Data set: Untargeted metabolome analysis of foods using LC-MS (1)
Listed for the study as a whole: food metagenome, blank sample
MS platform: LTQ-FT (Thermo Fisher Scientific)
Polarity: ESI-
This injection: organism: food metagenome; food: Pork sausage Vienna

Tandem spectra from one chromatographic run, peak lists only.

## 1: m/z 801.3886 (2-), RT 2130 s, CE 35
major [> 33 %] | 656.905	657.756	685.350	770.691	779.670	783.432	784.260	786.356	792.498
moderate [8–33 %] | 312.434	497.353	540.426	541.510	584.303	644.621	648.357	655.549	664.580	669.412	670.239	673.239	677.453	686.160	714.549	759.181	787.491	788.433	915.457	916.238	1272.637	1273.356
minor [≤ 8 %] | 559.561	574.286	578.416	696.355	983.508

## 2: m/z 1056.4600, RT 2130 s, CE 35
major [> 33 %] | 892.522	893.510
moderate [8–33 %] | 764.378	1035.086
minor [≤ 8 %] | 469.500	644.443	762.400	940.081	1020.146	1027.132	1039.092	1039.765

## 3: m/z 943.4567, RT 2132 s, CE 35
major [> 33 %] | 486.369	601.401	925.430
moderate [8–33 %] | 584.420	681.341	773.252	926.568
minor [≤ 8 %] | 819.451

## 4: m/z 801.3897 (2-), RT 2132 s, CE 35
major [> 33 %] | 655.403	656.894	669.221	685.712	770.676	779.698	783.417	784.066	786.179
moderate [8–33 %] | 497.162	530.433	540.409	578.271	601.362	625.985	647.897	651.185	654.496	657.669	662.413	694.538	712.552	714.085	752.841	755.082	756.609	761.949	764.963	782.416	792.856	915.358	1044.586	1289.795
minor [≤ 8 %] | 409.174	416.394	1449.861

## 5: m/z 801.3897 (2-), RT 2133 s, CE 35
major [> 33 %] | 657.028	779.602	783.320
moderate [8–33 %] | 540.379	541.319	592.986	621.105	647.935	655.394	657.860	669.485	670.365	686.109	687.917	728.419	737.924	761.544	770.785	775.539	780.593	784.239	786.420	787.554	792.542	915.479
minor [≤ 8 %] | 485.401	516.289	665.983	676.505	685.379	714.176	740.149	742.265	762.917	771.412	1224.985

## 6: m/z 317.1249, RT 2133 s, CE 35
major [> 33 %] | 203.046	300.196
moderate [8–33 %] | 113.002	283.112	299.303
minor [≤ 8 %] | 273.105

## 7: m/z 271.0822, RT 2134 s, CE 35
major [> 33 %] | 108.877

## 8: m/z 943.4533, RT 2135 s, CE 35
major [> 33 %] | 925.423
moderate [8–33 %] | 486.438	584.622	601.403	681.232	918.749	926.246
minor [≤ 8 %] | 853.239	915.653	920.974

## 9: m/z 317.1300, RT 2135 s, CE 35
major [> 33 %] | 203.118	300.057
moderate [8–33 %] | 299.085
minor [≤ 8 %] | 112.960	273.088	283.106

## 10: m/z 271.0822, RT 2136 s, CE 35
major [> 33 %] | 108.895	109.958
moderate [8–33 %] | 254.140
minor [≤ 8 %] | 143.156	151.989	178.982

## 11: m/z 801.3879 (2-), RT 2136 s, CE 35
major [> 33 %] | 655.510	657.031	761.725	779.765	783.398	784.000
moderate [8–33 %] | 439.380	515.552	540.352	592.930	648.392	651.373	669.489	670.747	673.116	676.511	685.430	702.724	723.395	727.167	732.643	735.759	736.393	739.064	754.945	765.617	770.423	778.040	782.264	786.532	915.512	1010.426	1228.426	1273.457
minor [≤ 8 %] | 445.372	687.512

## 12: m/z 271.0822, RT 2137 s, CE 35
major [> 33 %] | 108.909

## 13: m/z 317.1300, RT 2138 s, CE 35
major [> 33 %] | 203.119	300.020
moderate [8–33 %] | 113.003	273.168
minor [≤ 8 %] | 255.104	271.155	280.970	283.111

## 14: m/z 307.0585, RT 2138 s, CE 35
major [> 33 %] | 271.199
minor [≤ 8 %] | 289.156

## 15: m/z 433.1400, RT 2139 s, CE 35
major [> 33 %] | 415.190
moderate [8–33 %] | 271.023
minor [≤ 8 %] | 210.106	287.194	347.218	373.324	389.145	391.266	397.931	414.225

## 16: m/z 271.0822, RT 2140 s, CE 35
major [> 33 %] | 108.894	109.992
moderate [8–33 %] | 254.093
minor [≤ 8 %] | 142.879	243.938

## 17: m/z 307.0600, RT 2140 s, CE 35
major [> 33 %] | 271.180
minor [≤ 8 %] | 289.197

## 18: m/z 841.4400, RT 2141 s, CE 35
major [> 33 %] | 779.529	797.564	823.316
moderate [8–33 %] | 682.528	762.542	796.782
minor [≤ 8 %] | 536.464	537.469	568.139	641.454	739.142	780.448	792.527	801.654	805.417	809.948	819.832

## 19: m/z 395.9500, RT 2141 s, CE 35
major [> 33 %] | 359.997
moderate [8–33 %] | 285.951

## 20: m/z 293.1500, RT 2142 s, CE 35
major [> 33 %] | 130.082	187.035
moderate [8–33 %] | 106.975	128.005	141.083	232.212	249.208	257.159	275.174
minor [≤ 8 %] | 134.146	276.072

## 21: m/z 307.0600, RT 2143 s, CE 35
major [> 33 %] | 271.173

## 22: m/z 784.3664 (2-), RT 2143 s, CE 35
major [> 33 %] | 710.005
moderate [8–33 %] | 775.335
minor [≤ 8 %] | 437.193	701.112	765.706	766.377

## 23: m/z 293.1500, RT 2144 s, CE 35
major [> 33 %] | 130.033	187.096	249.226
moderate [8–33 %] | 107.036	128.027	130.952	140.987	232.076	275.163
minor [≤ 8 %] | 143.069	235.185

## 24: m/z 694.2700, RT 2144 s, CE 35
major [> 33 %] | 676.288
moderate [8–33 %] | 548.338	649.117	663.143	675.315
minor [≤ 8 %] | 646.311	650.464	658.393	664.279	676.902

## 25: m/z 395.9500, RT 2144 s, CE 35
major [> 33 %] | 360.098
moderate [8–33 %] | 285.921

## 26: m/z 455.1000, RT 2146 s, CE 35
major [> 33 %] | 213.062
moderate [8–33 %] | 198.882	411.720	437.263
minor [≤ 8 %] | 299.825	357.117	363.269	371.025	395.113	408.972

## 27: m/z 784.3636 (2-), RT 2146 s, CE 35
major [> 33 %] | 710.029
minor [≤ 8 %] | 766.439

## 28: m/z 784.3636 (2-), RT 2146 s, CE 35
major [> 33 %] | 709.898	710.531
minor [≤ 8 %] | 346.184	718.570	766.401	775.391

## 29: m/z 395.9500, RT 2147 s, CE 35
major [> 33 %] | 360.008
moderate [8–33 %] | 285.946
minor [≤ 8 %] | 358.062

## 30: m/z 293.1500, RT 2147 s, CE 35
major [> 33 %] | 129.993	141.070	187.123	249.263
moderate [8–33 %] | 106.940	257.209	272.863	275.003
minor [≤ 8 %] | 128.016	143.057	178.990	232.192	237.241	251.153	276.141

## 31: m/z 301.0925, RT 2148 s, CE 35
major [> 33 %] | 138.947
moderate [8–33 %] | 123.993
minor [≤ 8 %] | 286.181

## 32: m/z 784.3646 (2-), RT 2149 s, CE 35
major [> 33 %] | 710.139
minor [≤ 8 %] | 437.129	766.237	775.557

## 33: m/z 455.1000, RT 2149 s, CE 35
major [> 33 %] | 213.065	357.171
moderate [8–33 %] | 180.977	199.033	272.303	341.319	371.094	382.989	410.396	411.075	423.248	437.200
minor [≤ 8 %] | 241.189	321.095	338.236	346.218	395.036	419.274	436.105	446.848

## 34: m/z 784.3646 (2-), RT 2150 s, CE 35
major [> 33 %] | 710.142
moderate [8–33 %] | 766.759	775.275
minor [≤ 8 %] | 711.005	775.933

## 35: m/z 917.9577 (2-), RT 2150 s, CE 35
major [> 33 %] | 896.150
moderate [8–33 %] | 532.450	562.462	874.223	887.225	1167.629	1211.567	1255.598
minor [≤ 8 %] | 888.478	902.774	1168.641	1212.496

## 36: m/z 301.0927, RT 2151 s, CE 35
major [> 33 %] | 138.944
moderate [8–33 %] | 123.887
minor [≤ 8 %] | 286.070

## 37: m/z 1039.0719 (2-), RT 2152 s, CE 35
major [> 33 %] | 921.787	1008.301	1017.223
moderate [8–33 %] | 899.818	934.911	943.497	944.131	983.541	986.492	995.509	1021.435
minor [≤ 8 %] | 582.548	931.072	939.359	1009.440	1022.098	1094.418	1975.434	1994.524

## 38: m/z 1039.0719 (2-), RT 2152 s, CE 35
major [> 33 %] | 921.748	943.624	1008.126	1017.088
moderate [8–33 %] | 899.552	900.172	934.685	939.687	983.570	986.127	994.997	1021.248
minor [≤ 8 %] | 582.558	859.441	903.605	912.844	952.660	977.198	995.985	1014.545	1017.914	1020.225	1094.667

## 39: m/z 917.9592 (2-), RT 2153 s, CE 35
major [> 33 %] | 896.147
moderate [8–33 %] | 532.471	562.270	873.911	874.806	887.152	897.099	900.418	1167.516	1211.470	1255.332
minor [≤ 8 %] | 881.272	894.520	902.924	903.691	1168.595	1212.545

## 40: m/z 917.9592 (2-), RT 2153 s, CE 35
major [> 33 %] | 896.010
moderate [8–33 %] | 532.488	562.373	865.183	873.302	874.096	887.111	896.639	1167.525	1211.639
minor [≤ 8 %] | 760.713	820.573	830.412	881.698	899.645	900.961	903.122	903.771	1212.603	1690.606
